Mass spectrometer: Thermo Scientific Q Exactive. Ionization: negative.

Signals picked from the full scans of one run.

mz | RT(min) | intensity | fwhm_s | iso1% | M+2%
171.056 | 4.28 | 1.1e6 | 17 | 11 | -
229.044 | 4.28 | 6.8e5 | 6 | - | -
116.050 | 4.28 | 6.7e5 | 7 | 9 | -
188.035 | 4.28 | 4.6e5 | 6 | - | -
241.073 | 4.31 | 5.4e6 | 6 | 14 | -
219.077 | 4.31 | 1.7e6 | 6 | 12 | -
115.076 | 4.31 | 1.3e6 | 7 | 6 | -
182.046 | 4.31 | 1.3e6 | 6 | 7 | 20
145.040 | 4.31 | 1.2e6 | 7 | 10 | -
152.035 | 4.31 | 1.1e6 | 6 | - | -
101.061 | 4.31 | 9.8e5 | 13 | 5 | -
129.092 | 4.31 | 9.3e5 | 7 | - | -
766.539 | 4.31 | 7.2e5 | 6 | - | -
265.075 | 4.31 | 6.7e5 | 7 | - | -
164.035 | 4.31 | 5.7e5 | 6 | - | -
95.025 | 4.33 | 8.0e6 | 6 | 5 | -
247.120 | 4.33 | 6.9e5 | 6 | - | -
135.971 | 4.33 | 4.9e5 | 171 | - | -
121.040 | 4.55 | 3.0e6 | 7 | 6 | -
154.947 | 4.60 | 5.8e5 | 63 | - | -
172.957 | 4.63 | 1.2e6 | 62 | - | -
216.077 | 4.63 | 6.6e5 | 46 | - | -
172.088 | 4.63 | 6.3e5 | 50 | - | -
73.029 | 4.73 | 8.2e5 | 159 | - | -
135.045 | 5.00 | 6.3e5 | 25 | - | -
158.046 | 5.22 | 6.6e5 | 13 | 6 | -
141.017 | 5.29 | 6.1e5 | 90 | - | -
135.045 | 5.31 | 5.9e5 | 19 | - | -
208.934 | 5.44 | 1.0e6 | 19 | - | -
134.894 | 5.61 | 7.5e5 | 19 | - | -
330.919 | 5.63 | 4.7e5 | 19 | 21 | 43
116.934 | 5.68 | 9.3e5 | 178 | - | -
114.936 | 5.71 | 2.0e6 | 178 | - | -
125.900 | 6.33 | 2.0e6 | 51 | - | -
126.905 | 6.33 | 6.4e5 | 10 | - | -
126.905 | 6.43 | 6.4e5 | 10 | - | -
168.066 | 6.60 | 2.2e7 | 35 | 9 | 1
150.056 | 6.60 | 6.6e6 | 35 | 9 | -
166.051 | 6.60 | 1.6e6 | 39 | 9 | -
122.061 | 6.60 | 7.0e5 | 35 | 8 | -
204.043 | 6.62 | 5.0e6 | 36 | 9 | 34
293.176 | 6.62 | 2.6e6 | 40 | 18 | -
138.056 | 6.62 | 1.0e6 | 35 | 8 | -
123.949 | 6.62 | 4.7e5 | 29 | - | -
329.482 | 6.65 | 6.1e5 | 39 | - | -
243.081 | 6.65 | 5.2e5 | 70 | - | -
329.152 | 6.67 | 6.3e5 | 42 | 18 | 31
125.946 | 6.69 | 4.7e5 | 10 | - | -
123.949 | 6.81 | 5.5e5 | 16 | - | -
183.060 | 6.84 | 1.1e6 | 46 | - | -
118.041 | 6.84 | 9.1e5 | 46 | - | -
136.051 | 6.84 | 8.7e5 | 45 | - | -
90.019 | 6.84 | 5.8e5 | 46 | - | -
154.062 | 6.84 | 5.1e5 | 46 | - | -
125.946 | 6.93 | 5.8e5 | 13 | - | -
329.483 | 6.96 | 7.6e5 | 16 | - | -
125.900 | 7.00 | 2.5e6 | 19 | - | -
218.034 | 7.08 | 8.5e5 | 49 | - | -
125.900 | 7.10 | 3.1e6 | 7 | - | -
165.078 | 7.10 | 4.9e5 | 14 | 8 | -
201.055 | 7.12 | 7.2e5 | 14 | 8 | 33
328.484 | 7.29 | 1.6e6 | 30 | - | -
327.486 | 7.34 | 8.4e5 | 30 | - | -
490.489 | 7.36 | 4.5e5 | 29 | - | -
197.973 | 7.41 | 3.7e6 | 34 | - | -
407.989 | 7.41 | 5.8e5 | 27 | - | -
461.991 | 7.43 | 6.1e5 | 27 | - | -
70.946 | 7.46 | 6.1e6 | 34 | - | -
331.480 | 7.46 | 9.3e5 | 30 | - | -
409.986 | 7.46 | 8.7e5 | 29 | 43 | 50
463.987 | 7.46 | 5.9e5 | 29 | - | -
305.977 | 7.46 | 5.7e5 | 30 | - | -
358.980 | 7.46 | 5.3e5 | 29 | - | -
499.656 | 7.46 | 5.2e5 | 27 | - | -
329.483 | 7.48 | 1.9e6 | 30 | - | -
330.481 | 7.48 | 1.5e6 | 30 | - | -
354.986 | 7.48 | 1.4e6 | 30 | - | -
462.989 | 7.48 | 1.1e6 | 30 | - | -
108.920 | 7.48 | 1.0e6 | 30 | - | -
357.981 | 7.48 | 8.5e5 | 29 | - | -
382.486 | 7.48 | 6.3e5 | 27 | - | -
498.990 | 7.48 | 5.8e5 | 27 | 13 | 48
498.324 | 7.48 | 5.5e5 | 27 | 12 | -
515.992 | 7.48 | 5.1e5 | 30 | 44 | -
408.987 | 7.48 | 4.9e5 | 27 | - | -
489.491 | 7.48 | 4.6e5 | 30 | - | -
193.979 | 7.51 | 5.8e6 | 34 | - | -
356.983 | 7.51 | 1.7e6 | 30 | - | -
303.979 | 7.51 | 1.5e6 | 30 | - | -
355.984 | 7.51 | 1.4e6 | 30 | - | -
106.923 | 7.51 | 1.1e6 | 30 | - | -
464.986 | 7.51 | 7.8e5 | 30 | 31 | 31
383.484 | 7.51 | 5.9e5 | 27 | - | -
353.987 | 7.51 | 5.6e5 | 30 | - | -
127.943 | 7.51 | 5.3e5 | 30 | - | -
694.667 | 7.51 | 4.6e5 | 27 | 16 | 75
695.332 | 7.51 | 4.4e5 | 27 | 18 | -
140.976 | 7.53 | 8.9e6 | 32 | - | -
142.973 | 7.53 | 8.8e6 | 30 | - | -
195.976 | 7.53 | 7.5e6 | 34 | - | -
